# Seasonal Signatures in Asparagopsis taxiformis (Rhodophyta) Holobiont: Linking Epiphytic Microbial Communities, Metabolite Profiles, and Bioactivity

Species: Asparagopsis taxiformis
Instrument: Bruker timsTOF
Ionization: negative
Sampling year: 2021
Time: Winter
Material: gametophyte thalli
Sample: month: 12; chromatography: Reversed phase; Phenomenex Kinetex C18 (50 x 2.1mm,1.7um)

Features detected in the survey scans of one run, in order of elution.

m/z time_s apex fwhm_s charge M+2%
255.233 11 1.4e3 16 - -
118.927 16 1.3e3 7 - -
156.943 17 1.3e3 13 - -
533.573 29 4.4e3 7 - -
577.523 29 4.4e3 7 - -
225.851 29 4.4e3 7 - -
575.526 29 4.1e3 7 - -
244.779 29 4.1e3 7 - -
113.022 29 3.2e3 10 - -
129.976 29 3.2e3 7 - -
540.832 29 3.0e3 7 - -
101.981 31 3.6e3 8 - -
288.770 31 3.6e3 7 - -
345.016 31 3.2e3 9 - -
286.772 31 2.5e3 7 - -
417.099 31 2.3e3 10 - -
434.628 33 4.2e3 7 - -
311.052 33 3.7e3 10 - -
338.071 33 3.6e3 6 - -
222.818 33 3.1e3 7 - -
263.013 33 2.9e3 10 - -
208.829 33 2.8e3 10 - -
410.987 33 2.5e3 6 - -
428.632 33 2.4e3 7 - -
358.738 33 2.1e3 6 - -
142.917 34 4.5e3 11 - -
140.919 34 4.3e3 11 - -
373.767 34 2.6e3 6 - -
299.099 34 2.4e3 10 - -
202.913 34 1.8e3 6 - -
328.985 36 2.6e3 5 - -
200.914 36 1.7e3 6 - -
312.823 36 1.7e3 35 - -
176.984 36 1.4e3 11 - -
275.075 37 2.7e3 7 - -
188.940 38 1.8e3 7 - -
200.838 38 1.5e3 9 - -
227.831 43 4.1e3 34 - -
234.976 43 2.1e3 37 - -
390.663 45 3.7e3 12 - -
